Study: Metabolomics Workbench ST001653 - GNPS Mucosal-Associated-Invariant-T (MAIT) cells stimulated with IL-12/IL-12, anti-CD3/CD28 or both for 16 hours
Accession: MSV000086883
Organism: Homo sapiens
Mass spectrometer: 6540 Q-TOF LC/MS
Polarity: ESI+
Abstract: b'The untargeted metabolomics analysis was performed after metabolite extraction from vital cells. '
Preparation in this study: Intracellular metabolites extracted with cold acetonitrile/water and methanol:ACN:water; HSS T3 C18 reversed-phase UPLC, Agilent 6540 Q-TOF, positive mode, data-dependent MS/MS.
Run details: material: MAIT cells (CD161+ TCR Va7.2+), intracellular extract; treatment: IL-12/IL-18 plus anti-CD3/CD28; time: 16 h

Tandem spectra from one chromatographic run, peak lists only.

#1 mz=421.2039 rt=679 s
    107.0329 [6]
    143.0938 [8]
    155.0312 [5]
    169.1305 [4]
    216.1184 [3]
    226.8601 [1]
    236.1341 [10]
    243.1293 [4]
    243.9944 [4]
    271.7251 [2]
    286.9759 [6]
    296.0048 [3]
    299.8620 [5]
    321.1404 [2]
    366.0175 [6]
    366.8001 [3]
    375.1763 [5]
    380.2323 [2]
    404.1657 [7]
    405.2224 [2]
    405.7257 [3]
    421.2035 [100]

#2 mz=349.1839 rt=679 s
    66.0406 [5]
    99.0429 [8]
    124.0824 [13]
    136.0592 [7]
    145.0828 [18]
    157.0174 [7]
    180.0621 [8]
    181.0601 [7]
    202.1569 [35]
    207.9795 [21]
    215.0820 [28]
    221.0312 [20]
    237.9541 [6]
    239.1229 [25]
    281.1329 [14]
    281.8072 [11]
    282.8797 [7]
    291.1882 [15]
    295.8084 [23]
    305.1177 [11]
    332.1803 [16]
    349.1823 [100]

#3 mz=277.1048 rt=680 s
    67.0521 [28]
    80.9453 [37]
    83.0861 [100]
    95.0475 [74]
    98.9708 [29]
    100.0497 [15]
    130.8844 [58]
    155.1245 [88]
    171.0457 [18]
    189.0852 [27]
    191.9891 [20]
    196.0861 [52]
    206.2480 [22]
    213.1101 [23]
    216.1020 [9]
    234.1644 [33]
    235.0906 [31]
    249.9462 [10]
    251.8359 [11]
    252.0017 [11]
    259.1179 [12]
    259.2382 [24]

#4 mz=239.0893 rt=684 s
    80.9488 [22]
    89.0581 [40]
    93.8729 [9]
    96.0800 [40]
    96.1117 [4]
    96.9964 [43]
    97.0166 [6]
    110.0069 [33]
    138.0522 [75]
    140.9139 [41]
    155.0973 [6]
    198.9379 [46]
    239.0917 [100]

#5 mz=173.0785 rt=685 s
    85.9446 [54]
    86.9531 [22]
    90.9052 [93]
    90.9467 [5]
    96.9596 [100]
    98.0951 [46]
    101.9381 [47]
    101.9587 [7]
    116.9936 [12]
    124.9662 [52]
    127.0855 [10]
    146.8694 [89]
    146.9104 [5]
    146.9332 [4]
    160.0488 [15]

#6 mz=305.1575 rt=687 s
    94.9550 [7]
    96.0863 [5]
    109.0250 [4]
    112.0476 [10]
    145.0157 [7]
    158.9028 [3]
    165.0951 [8]
    178.9428 [4]
    194.8795 [12]
    220.8809 [5]
    222.8585 [1]
    224.9000 [8]
    228.1472 [3]
    247.0293 [4]
    252.8436 [4]
    255.8675 [11]
    266.8674 [11]
    269.1309 [2]
    279.2607 [2]
    288.1978 [9]
    291.1705 [6]
    305.1565 [100]

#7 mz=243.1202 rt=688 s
    76.0837 [13]
    76.0941 [6]
    83.0854 [32]
    84.9581 [92]
    85.0117 [4]
    91.0498 [28]
    125.9867 [51]
    126.0158 [6]
    126.0431 [4]
    139.0748 [68]
    145.9379 [17]
    151.9758 [13]
    173.8609 [100]
    173.9149 [8]
    175.0754 [5]
    175.8518 [11]
    196.9144 [20]
    226.1792 [19]
    226.2205 [3]
    243.1214 [65]

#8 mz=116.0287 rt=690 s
    60.9858 [68]
    61.0186 [5]
    70.0639 [92]
    70.1014 [5]
    75.0020 [14]
    77.0396 [100]
    77.0654 [12]
    77.0869 [4]
    114.1253 [6]

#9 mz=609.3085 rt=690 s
    72.0789 [4]
    97.0282 [2]
    129.0992 [5]
    177.1086 [6]
    227.1013 [2]
    278.0721 [4]
    431.8624 [3]
    445.8799 [4]
    462.8732 [4]
    466.9092 [2]
    477.7017 [4]
    496.6952 [3]
    500.1780 [2]
    502.8068 [2]
    520.7421 [5]
    549.9324 [3]
    563.2339 [3]
    568.1558 [3]
    568.3312 [2]
    586.2855 [2]
    607.3492 [3]
    609.3086 [100]

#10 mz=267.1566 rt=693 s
    72.9359 [46]
    80.9479 [11]
    84.0451 [31]
    97.9688 [29]
    112.1089 [16]
    113.9610 [100]
    113.9882 [11]
    114.0069 [8]
    123.0419 [65]
    125.9921 [54]
    161.9138 [45]
    164.0020 [46]
    165.0248 [11]
    175.1464 [14]
    178.8709 [13]
    181.0540 [46]
    189.9095 [17]
    193.0990 [9]
    211.0075 [21]
    211.0249 [38]
    215.1559 [8]
    267.1584 [50]

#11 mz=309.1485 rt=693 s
    61.0279 [66]
    99.0433 [100]
    99.0699 [11]
    142.0482 [76]
    175.1126 [11]
    176.2211 [14]
    178.9489 [51]
    180.9139 [54]
    181.0572 [91]
    190.0148 [38]
    199.0948 [23]
    206.0956 [47]
    214.0045 [52]
    223.0103 [23]
    223.0943 [14]
    227.0533 [24]
    232.8945 [93]
    235.1289 [18]
    239.0370 [50]
    250.9091 [12]
    267.1493 [55]
    284.2440 [93]

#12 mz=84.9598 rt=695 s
    63.9282 [23]
    68.9342 [44]
    68.9559 [5]
    68.9721 [2]
    84.9592 [100]

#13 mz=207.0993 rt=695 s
    68.9615 [40]
    72.0828 [48]
    81.9489 [22]
    88.9638 [22]
    97.0639 [49]
    112.0544 [26]
    116.0867 [44]
    127.9566 [13]
    139.1102 [7]
    150.9139 [100]
    150.9795 [5]
    160.9102 [10]
    161.1590 [7]
    163.1493 [27]
    166.9567 [32]
    167.0817 [51]
    167.1145 [9]
    190.1616 [34]
    190.1996 [6]
    196.8299 [17]
    207.0978 [33]

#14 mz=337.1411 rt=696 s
    91.0535 [80]
    129.1011 [27]
    140.1420 [19]
    146.0222 [47]
    159.0619 [98]
    167.0660 [33]
    204.9780 [45]
    207.9210 [100]
    222.0206 [47]
    225.8230 [17]
    248.8050 [53]
    249.0063 [28]
    250.1774 [49]
    254.2441 [47]
    265.8123 [15]
    278.9068 [40]
    285.0391 [42]
    298.1190 [55]
    303.0456 [48]
    307.1502 [50]
    307.2303 [7]

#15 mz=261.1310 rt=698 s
    73.8789 [4]
    84.9584 [16]
    85.0660 [4]
    85.0854 [1]
    99.0431 [46]
    116.1456 [1]
    123.1156 [23]
    123.1468 [2]
    152.0622 [42]
    152.1105 [3]
    179.0267 [3]
    199.7696 [1]
    205.0811 [8]
    232.8681 [41]
    232.8989 [7]
    232.9361 [3]
    234.9856 [15]
    246.1180 [17]
    249.1488 [3]
    257.1026 [1]
    261.1315 [100]

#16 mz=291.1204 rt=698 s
    62.9809 [28]
    67.0528 [25]
    81.0675 [26]
    100.0833 [17]
    110.0722 [29]
    114.0884 [13]
    122.1563 [12]
    148.1106 [14]
    160.1304 [24]
    161.1342 [13]
    184.9754 [13]
    186.9093 [14]
    203.0999 [20]
    205.0538 [34]
    217.8590 [14]
    229.0771 [27]
    231.1342 [23]
    234.0706 [56]
    271.1305 [80]
    271.1758 [11]
    277.1074 [31]
    291.1200 [100]

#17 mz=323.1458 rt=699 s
    84.0797 [68]
    90.9168 [18]
    100.1124 [100]
    110.0577 [68]
    111.0786 [92]
    149.0540 [38]
    153.0887 [93]
    184.1293 [81]
    195.0218 [21]
    203.8422 [12]
    236.9946 [29]
    237.0632 [56]
    251.1280 [44]
    251.1525 [31]
    277.0932 [79]
    279.1544 [63]
    280.2149 [11]
    294.1343 [40]
    294.1996 [47]
    305.1313 [22]
    307.1327 [49]
    323.1464 [94]

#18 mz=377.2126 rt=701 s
    86.0972 [10]
    133.0839 [10]
    193.1420 [4]
    198.9399 [11]
    202.1092 [2]
    217.1384 [2]
    219.1344 [7]
    229.1516 [16]
    235.0920 [14]
    242.2446 [12]
    284.1775 [5]
    290.0247 [13]
    300.1575 [3]
    308.8269 [5]
    321.1350 [6]
    324.2170 [13]
    335.1373 [12]
    347.7891 [8]
    347.8091 [3]
    361.1828 [14]
    361.2012 [8]
    377.2155 [100]

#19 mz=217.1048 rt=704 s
    62.9805 [29]
    63.9539 [9]
    70.0656 [72]
    70.0931 [7]
    81.0008 [61]
    81.0336 [3]
    84.9577 [65]
    88.9512 [81]
    112.9922 [13]
    129.8781 [43]
    135.9207 [58]
    136.9289 [100]
    136.9724 [6]
    137.0456 [13]
    143.9084 [38]
    152.9778 [38]
    152.9876 [27]
    169.0999 [44]
    173.0501 [54]
    173.0810 [6]
    200.1391 [22]
    217.1049 [91]

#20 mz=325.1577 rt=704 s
    72.0778 [53]
    114.0669 [49]
    133.0856 [60]
    136.0730 [41]
    140.0295 [20]
    149.0871 [22]
    177.0489 [17]
    183.0627 [46]
    191.8828 [58]
    203.1077 [26]
    223.0944 [35]
    223.1160 [41]
    233.0638 [49]
    236.1394 [18]
    241.0816 [40]
    255.8748 [23]
    285.1296 [44]
    295.1504 [44]
    307.1494 [55]
    309.2411 [17]
    314.7951 [22]
    325.1608 [100]

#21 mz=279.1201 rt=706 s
    81.0724 [5]
    86.0992 [37]
    112.0057 [21]
    133.1690 [5]
    164.8718 [27]
    172.8598 [46]
    172.8851 [8]
    172.9147 [3]
    173.0908 [8]
    181.1316 [6]
    187.0348 [19]
    191.1025 [33]
    193.0823 [24]
    217.1233 [16]
    223.9817 [19]
    234.8622 [14]
    238.8866 [5]
    249.1060 [23]
    249.2367 [8]
    261.1067 [10]
    267.8906 [17]
    279.1172 [100]

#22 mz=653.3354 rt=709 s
    70.0654 [7]
    72.0792 [4]
    110.0684 [9]
    357.1719 [2]
    454.1813 [2]
    526.0281 [3]
    526.0549 [2]
    531.2321 [5]
    563.7770 [4]
    573.7892 [3]
    575.0124 [5]
    575.0587 [2]
    575.1047 [3]
    591.8687 [7]
    594.2507 [4]
    607.2075 [3]
    619.0588 [4]
    624.6576 [2]
    626.1927 [4]
    630.0814 [5]
    635.0557 [15]
    653.3320 [100]

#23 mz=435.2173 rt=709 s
    70.0272 [13]
    158.9612 [12]
    186.0325 [8]
    194.2372 [6]
    226.8915 [10]
    227.1172 [6]
    245.1570 [4]
    260.0870 [8]
    263.0441 [2]
    273.0897 [6]
    273.8062 [4]
    301.3494 [2]
    305.9715 [7]
    362.1725 [2]
    367.1124 [2]
    373.8287 [4]
    376.7658 [6]
    377.0396 [14]
    380.1745 [16]
    419.1808 [6]
    419.2169 [11]
    435.2182 [100]

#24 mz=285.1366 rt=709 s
    91.0835 [28]
    93.0677 [61]
    102.8827 [7]
    153.0213 [44]
    160.0408 [97]
    160.0799 [9]
    160.1104 [4]
    164.8778 [13]
    181.0154 [100]
    207.8293 [48]
    215.0497 [36]
    215.8910 [23]
    269.0674 [40]
    276.0896 [10]

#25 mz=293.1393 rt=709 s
    86.0681 [58]
    90.9745 [90]
    152.0599 [100]
    173.8187 [9]
    178.9795 [24]
    184.9866 [8]
    185.1719 [9]
    189.0853 [38]
    194.8583 [23]
    195.0650 [23]
    196.0845 [79]
    217.1193 [31]
    232.1429 [24]
    234.9295 [35]
    237.0211 [12]
    237.1035 [23]
    252.9416 [10]
    256.9980 [32]
    258.9043 [32]
    275.1221 [36]
    276.8893 [17]
    277.1375 [57]

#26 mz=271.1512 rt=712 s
    71.0497 [12]
    81.0555 [18]
    88.0741 [32]
    98.9742 [35]
    101.9645 [18]
    111.0793 [33]
    113.0583 [15]
    114.0888 [18]
    126.0432 [9]
    132.0793 [12]
    132.0997 [23]
    135.8684 [9]
    141.0904 [23]
    146.1150 [8]
    154.0187 [10]
    182.9344 [13]
    183.0585 [20]
    183.0966 [10]
    211.0750 [15]
    231.9122 [15]
    241.1031 [10]
    271.1545 [100]

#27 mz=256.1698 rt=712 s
    118.0645 [6]
    119.0659 [15]
    132.8989 [4]
    140.9676 [9]
    140.9946 [1]
    144.9367 [9]
    144.9714 [1]
    162.8786 [3]
    171.1544 [1]
    173.9942 [1]
    174.8533 [6]
    198.9149 [8]
    198.9594 [1]
    206.0057 [7]
    210.1768 [2]
    210.8521 [8]
    215.9881 [18]
    216.0453 [2]
    216.9409 [3]
    238.9748 [1]
    240.0301 [16]
    256.1688 [100]

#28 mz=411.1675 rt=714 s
    62.9812 [4]
    80.9458 [3]
    105.0304 [3]
    119.9258 [7]
    123.0808 [7]
    135.0789 [10]
    153.1008 [12]
    183.0637 [6]
    198.9395 [5]
    220.1158 [4]
    255.1158 [9]
    267.1201 [9]
    268.1207 [3]
    291.1535 [8]
    322.3384 [7]
    323.1807 [4]
    354.0734 [2]
    354.9692 [10]
    355.2069 [5]
    393.2204 [10]
    396.2078 [9]
    411.1628 [100]

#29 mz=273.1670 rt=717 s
    85.0275 [4]
    113.0603 [13]
    113.0860 [2]
    134.0786 [11]
    155.8999 [11]
    157.0997 [6]
    167.0982 [5]
    179.2077 [2]
    184.0388 [9]
    211.1893 [9]
    213.9403 [12]
    214.0035 [1]
    230.1195 [9]
    258.2408 [3]
    262.0571 [2]
    273.1658 [100]

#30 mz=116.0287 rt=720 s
    60.9859 [19]
    62.9836 [76]
    63.0059 [9]
    63.0197 [5]
    68.9805 [27]
    70.9335 [4]
    74.9292 [100]
    74.9663 [5]
    82.9775 [11]

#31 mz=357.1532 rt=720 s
    86.0987 [72]
    90.9750 [35]
    95.9971 [58]
    111.0430 [63]
    123.0408 [50]
    129.0560 [52]
    129.1016 [65]
    141.8732 [50]
    173.0946 [29]
    177.0645 [53]
    189.0432 [100]
    193.0810 [56]
    197.1088 [37]
    211.0919 [48]
    236.9689 [49]
    258.1631 [35]
    264.9799 [51]
    277.0921 [47]
    279.0530 [39]
    304.1913 [30]
    338.7968 [43]
    357.1479 [73]

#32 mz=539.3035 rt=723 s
    94.1226 [2]
    95.0603 [8]
    120.0789 [5]
    137.0586 [2]
    148.0746 [8]
    232.7524 [1]
    247.1485 [1]
    287.1410 [2]
    386.1511 [2]
    423.8061 [5]
    427.8122 [4]
    432.2224 [3]
    441.7054 [3]
    451.7917 [1]
    453.1672 [4]
    459.3338 [4]
    460.8550 [3]
    480.2626 [2]
    493.8268 [3]
    523.1114 [2]
    534.3032 [10]
    539.3030 [100]

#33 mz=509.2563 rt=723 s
    136.0600 [29]
    226.9488 [17]
    228.9569 [13]
    237.0990 [20]
    239.9285 [9]
    289.1875 [14]
    297.1573 [23]
    312.0501 [11]
    326.2056 [12]
    327.2079 [17]
    335.8003 [7]
    349.1669 [11]
    371.0682 [12]
    371.7952 [10]
    398.1533 [8]
    408.1930 [7]
    445.7944 [11]
    451.2271 [10]
    464.0972 [11]
    466.1193 [8]
    479.2425 [13]
    509.2557 [100]

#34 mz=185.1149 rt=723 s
    68.9637 [41]
    78.0150 [7]
    84.9218 [8]
    84.9587 [84]
    85.0633 [57]
    91.0558 [100]
    91.0806 [11]
    91.1093 [8]
    95.0826 [30]
    96.9614 [59]
    97.9895 [60]
    98.9620 [8]
    99.9651 [47]
    100.9545 [23]
    115.0771 [42]
    122.0939 [45]
    125.0928 [14]
    130.1579 [74]
    151.0037 [40]
    159.0474 [26]
    160.9888 [80]
    170.9960 [26]

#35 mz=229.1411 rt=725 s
    62.0732 [3]
    79.0536 [14]
    81.0680 [9]
    84.9593 [47]
    84.9967 [2]
    128.9411 [10]
    147.9708 [12]
    179.9853 [14]
    180.0100 [3]
    229.1392 [100]

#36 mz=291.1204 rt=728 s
    61.0393 [17]
    69.0687 [5]
    84.9602 [11]
    112.0462 [6]
    160.1333 [9]
    164.1061 [3]
    165.9606 [2]
    173.8707 [12]
    173.8985 [2]
    180.1222 [2]
    185.0715 [9]
    204.9783 [6]
    205.8169 [1]
    275.1249 [8]
    277.0091 [11]
    277.0623 [1]
    291.1202 [100]

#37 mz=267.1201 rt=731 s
    79.0530 [30]
    101.0572 [31]
    123.0398 [100]
    123.0837 [6]
    125.0215 [76]
    125.0607 [60]
    125.1074 [5]
    125.1191 [4]
    128.9962 [36]
    156.8912 [28]
    161.0964 [61]
    174.8798 [22]
    181.8434 [42]
    182.9862 [4]
    193.8896 [43]
    204.9045 [47]
    222.9124 [58]
    223.1263 [16]
    227.0557 [80]
    235.1292 [45]
    235.1715 [5]
    249.2202 [4]

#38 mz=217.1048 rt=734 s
    68.0481 [86]
    68.9882 [59]
    72.0779 [31]
    79.0150 [25]
    80.9469 [30]
    96.9361 [39]
    101.0571 [62]
    112.0476 [42]
    122.9738 [53]
    123.9125 [39]
    127.0749 [60]
    139.1092 [21]
    142.1206 [43]
    144.0634 [100]
    145.0626 [39]
    147.0815 [47]
    155.0679 [84]
    171.0424 [22]
    177.0877 [91]
    196.9351 [36]
    197.0217 [39]
    217.1019 [57]

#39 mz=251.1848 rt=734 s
    67.0529 [100]
    67.0768 [11]
    84.0845 [32]
    84.9588 [77]
    85.0054 [7]
    110.0952 [13]
    111.0034 [55]
    111.0319 [4]
    111.0796 [45]
    125.0952 [81]
    129.0540 [81]
    129.1094 [3]
    139.0036 [13]
    139.0154 [8]
    157.0979 [100]
    157.1504 [3]
    164.0970 [15]
    167.1044 [30]
    173.0919 [77]
    173.8782 [31]
    236.0954 [78]
    236.1707 [4]

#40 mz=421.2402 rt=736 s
    70.0638 [4]
    177.0635 [2]
    210.9655 [5]
    225.1348 [3]
    231.1327 [3]
    264.9638 [3]
    266.0735 [2]
    269.0947 [4]
    291.1198 [7]
    306.8999 [5]
    325.1144 [4]
    335.2014 [2]
    343.1792 [2]
    347.1786 [2]
    352.1167 [2]
    353.0872 [4]
    366.2416 [3]
    368.1267 [3]
    373.1975 [3]
    377.2213 [7]
    392.2089 [2]
    421.2388 [100]

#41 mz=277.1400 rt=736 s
    65.0071 [7]
    82.0734 [42]
    100.9902 [70]
    101.0312 [5]
    101.1095 [12]
    130.0677 [59]
    131.9377 [7]
    135.0780 [39]
    164.0791 [15]
    179.0349 [100]
    193.0510 [29]
    212.0883 [77]
    212.1596 [4]
    220.0003 [5]
    221.1134 [66]
    221.1527 [7]
    222.1135 [25]
    222.9111 [10]
    233.1151 [45]
    262.2155 [25]
    262.2604 [4]
    277.1374 [28]

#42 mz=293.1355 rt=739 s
    84.9610 [6]
    99.1007 [9]
    111.0033 [10]
    111.0466 [1]
    122.1038 [5]
    161.9204 [3]
    205.1201 [7]
    211.0247 [7]
    231.1392 [5]
    234.9278 [3]
    234.9582 [1]
    246.2210 [2]
    246.9351 [2]
    251.1448 [3]
    273.0536 [2]
    275.1257 [13]
    275.1670 [2]
    275.2001 [1]
    275.2231 [1]
    293.1354 [100]

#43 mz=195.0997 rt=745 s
    75.0266 [85]
    75.0532 [10]
    75.0628 [3]
    83.0107 [100]
    83.0498 [3]
    91.0531 [77]
    105.0693 [28]
    106.0210 [47]
    110.9724 [43]
    111.0280 [4]
    118.9422 [9]
    133.8954 [5]
    137.0915 [80]
    140.1057 [56]
    140.1441 [3]
    153.9035 [27]
    165.0647 [6]

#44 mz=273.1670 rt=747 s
    62.9805 [8]
    75.0642 [5]
    85.0292 [10]
    90.9745 [2]
    115.0073 [4]
    115.0303 [1]
    122.0684 [5]
    125.9724 [1]
    127.1115 [4]
    129.9400 [1]
    151.0775 [2]
    153.0166 [1]
    159.0223 [1]
    159.0381 [1]
    184.9295 [7]
    189.2031 [2]
    197.9350 [6]
    201.8847 [3]
    204.9665 [1]
    216.0305 [2]
    256.2259 [1]
    273.1674 [100]

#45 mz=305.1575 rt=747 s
    93.0697 [17]
    93.1061 [1]
    128.0506 [9]
    147.0567 [2]
    163.0244 [7]
    175.0739 [19]
    175.1053 [3]
    189.0230 [10]
    196.9443 [12]
    202.1021 [13]
    212.2084 [2]
    221.0232 [9]
    221.0799 [4]
    249.0408 [13]
    255.8900 [2]
    280.1797 [3]
    289.1399 [33]
    305.1573 [100]

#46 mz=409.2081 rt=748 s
    103.0188 [100]
    201.0451 [28]
    216.0723 [33]
    218.0795 [41]
    233.0742 [51]
    234.8842 [47]
    251.1187 [99]
    265.1342 [51]
    268.3217 [21]
    270.9598 [33]
    285.1008 [47]
    291.1479 [50]
    295.1028 [37]
    299.1806 [56]
    303.1558 [37]
    307.1837 [71]
    323.2622 [23]
    354.6967 [99]
    363.1096 [37]
    377.1930 [25]
    379.2107 [59]
    380.2076 [54]

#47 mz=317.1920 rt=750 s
    70.0617 [24]
    81.0688 [12]
    100.0741 [6]
    129.0551 [11]
    133.0647 [9]
    161.0767 [7]
    169.8207 [1]
    172.0940 [12]
    172.1485 [1]
    186.7896 [2]
    186.8974 [4]
    192.1197 [2]
    197.8364 [11]
    198.0900 [6]
    200.0906 [11]
    225.0614 [24]
    225.1032 [2]
    225.1238 [1]
    281.0257 [33]
    281.1035 [2]
    281.1768 [1]
    317.1921 [100]

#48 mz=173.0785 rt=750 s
    62.0605 [26]
    71.0847 [65]
    72.9365 [70]
    72.9696 [4]
    83.9298 [22]
    85.9445 [22]
    86.9514 [30]
    92.8986 [87]
    92.9375 [7]
    96.9586 [13]
    97.0545 [4]
    100.9306 [27]
    101.9382 [100]
    101.9695 [7]
    101.9824 [5]
    102.9854 [17]
    124.9671 [35]

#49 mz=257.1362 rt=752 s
    81.9066 [5]
    82.0623 [3]
    84.0804 [20]
    94.0628 [6]
    95.9643 [10]
    104.0672 [2]
    125.1541 [3]
    133.0653 [17]
    138.1776 [3]
    148.8556 [3]
    156.1346 [5]
    169.8635 [9]
    186.9087 [2]
    191.1657 [1]
    211.1280 [14]
    257.1361 [100]

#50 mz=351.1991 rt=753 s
    69.0424 [12]
    70.0641 [24]
    80.9474 [10]
    89.0584 [78]
    91.0538 [16]
    114.0372 [27]
    128.0525 [100]
    128.1157 [16]
    143.0637 [12]
    145.0771 [21]
    152.0664 [11]
    159.0661 [22]
    174.0585 [76]
    191.0634 [12]
    193.0273 [15]
    209.0771 [9]
    219.0121 [12]
    220.1673 [9]
    230.1402 [11]
    235.1092 [29]
    293.1300 [11]
    309.1242 [19]

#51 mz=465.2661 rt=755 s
    97.0645 [7]
    132.0420 [1]
    165.0891 [2]
    207.9040 [4]
    287.1413 [1]
    292.8962 [7]
    305.0266 [1]
    323.1674 [3]
    337.1432 [3]
    340.8591 [3]
    342.7550 [6]
    344.7903 [5]
    357.1384 [3]
    361.1647 [5]
    379.1996 [2]
    383.0137 [2]
    390.7888 [3]
    391.1613 [3]
    392.2119 [7]
    406.8977 [4]
    421.2183 [3]
    465.2664 [100]

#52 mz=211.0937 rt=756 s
    71.0834 [29]
    79.0513 [18]
    82.9457 [79]
    93.9697 [17]
    97.9923 [59]
    124.9562 [52]
    134.9691 [100]
    135.0047 [9]
    139.0085 [46]
    139.0333 [4]
    140.8532 [24]
    148.9861 [69]
    149.0221 [7]
    185.8777 [3]

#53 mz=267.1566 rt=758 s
    62.9815 [43]
    87.0414 [12]
    99.0458 [41]
    109.9710 [35]
    123.0095 [36]
    123.0403 [11]
    145.0282 [28]
    161.1290 [19]
    163.0424 [13]
    173.0122 [6]
    179.0378 [18]
    179.2074 [6]
    191.0357 [7]
    206.8998 [33]
    208.0704 [13]
    208.1049 [32]
    209.0492 [100]
    209.1085 [4]
    211.9249 [13]
    227.0578 [7]
    228.8307 [16]
    267.1551 [86]

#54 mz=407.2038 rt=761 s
    72.0802 [11]
    73.0853 [13]
    80.0225 [18]
    80.9461 [6]
    123.0778 [7]
    167.1020 [12]
    217.0663 [7]
    236.9260 [8]
    251.0947 [10]
    261.0779 [24]
    271.1663 [9]
    274.0143 [10]
    280.1147 [6]
    283.1682 [8]
    292.1565 [11]
    303.1159 [6]
    363.2039 [8]
    375.1897 [22]
    389.1884 [8]
    391.1002 [7]
    391.2099 [9]
    407.2030 [100]

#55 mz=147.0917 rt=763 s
    64.9267 [86]
    64.9510 [6]
    71.9597 [77]
    71.9961 [6]
    72.0079 [3]
    72.0434 [20]
    79.0536 [100]
    79.0911 [4]
    80.0560 [37]
    80.0834 [4]
    80.0941 [3]
    81.0560 [42]
    81.0763 [5]
    81.0931 [2]
    102.9976 [26]
    105.9529 [73]
    105.9984 [3]
    132.0669 [38]
    133.9561 [13]

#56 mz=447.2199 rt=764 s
    105.0168 [10]
    143.0672 [3]
    158.9594 [8]
    174.0934 [2]
    175.9534 [6]
    204.7568 [2]
    207.0945 [9]
    215.1392 [3]
    338.8238 [8]
    344.2285 [6]
    357.2059 [6]
    363.3528 [3]
    371.0919 [2]
    371.1729 [6]
    378.9950 [5]
    379.8344 [3]
    387.1725 [3]
    396.1385 [10]
    413.8399 [2]
    420.2156 [18]
    431.2372 [5]
    447.2202 [100]

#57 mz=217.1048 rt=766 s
    70.0644 [11]
    71.0136 [2]
    97.0911 [5]
    105.0125 [11]
    134.0095 [8]
    136.9298 [38]
    136.9973 [3]
    141.0101 [100]
    142.1629 [8]
    152.9980 [6]
    155.0666 [8]
    173.0785 [11]
    176.8814 [6]
    200.9239 [14]
    201.0444 [26]
    201.9453 [4]
    217.1032 [82]

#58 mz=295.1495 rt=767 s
    73.0638 [50]
    80.0112 [14]
    80.0530 [7]
    96.9199 [77]
    123.0416 [60]
    128.0006 [52]
    132.1008 [94]
    132.1323 [14]
    139.0038 [38]
    147.1167 [41]
    151.0700 [26]
    155.0033 [40]
    157.1048 [6]
    165.0221 [46]
    181.0815 [33]
    203.1780 [53]
    206.1283 [33]
    219.0991 [24]
    224.1281 [21]
    254.0774 [42]
    277.8323 [14]
    295.1514 [100]

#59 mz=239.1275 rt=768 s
    67.0532 [10]
    84.9572 [14]
    89.0586 [100]
    89.0851 [8]
    89.0994 [6]
    109.0666 [38]
    161.8363 [10]
    179.0891 [9]
    201.9292 [6]
    212.7626 [3]

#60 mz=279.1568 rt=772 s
    80.9458 [100]
    80.9783 [8]
    110.0603 [32]
    167.0652 [65]
    167.0920 [12]
    189.0408 [61]
    199.1848 [18]
    207.8234 [57]
    220.1308 [67]
    220.1987 [4]
    223.0077 [92]
    223.0865 [4]
    223.1285 [96]
    223.2165 [5]
    225.2377 [4]
    226.8227 [22]
    237.2328 [11]
    249.1393 [38]
    258.1696 [56]
    258.2139 [6]
    263.1208 [33]
    275.7141 [17]

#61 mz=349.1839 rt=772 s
    78.0400 [11]
    80.9483 [13]
    90.9750 [25]
    104.9885 [20]
    164.0532 [12]
    179.9079 [29]
    187.1468 [8]
    203.0581 [12]
    223.1284 [16]
    236.1608 [17]
    244.8500 [5]
    250.1445 [12]
    254.7914 [8]
    287.2117 [9]
    287.7168 [11]
    287.9041 [12]
    305.1255 [14]
    306.1287 [14]
    313.8242 [17]
    331.3000 [9]
    333.1705 [8]
    349.1833 [100]

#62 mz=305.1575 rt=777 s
    63.9179 [1]
    74.0602 [6]
    90.9750 [9]
    90.9946 [2]
    152.0456 [10]
    159.0620 [7]
    178.0863 [14]
    180.0108 [7]
    191.0246 [4]
    201.2035 [2]
    204.0973 [1]
    220.1654 [1]
    220.8707 [4]
    233.1121 [6]
    238.2995 [3]
    258.0410 [4]
    261.1295 [7]
    263.1231 [4]
    263.1572 [2]
    275.1265 [7]
    289.1411 [11]
    305.1569 [100]

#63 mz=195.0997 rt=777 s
    69.0695 [100]
    82.9559 [75]
    82.9935 [6]
    91.0560 [87]
    91.0835 [9]
    92.0467 [66]
    92.0728 [6]
    96.9951 [64]
    97.0505 [3]
    115.9574 [48]
    124.9619 [46]
    124.9907 [5]
    137.0949 [44]
    137.1557 [3]
    175.2066 [9]
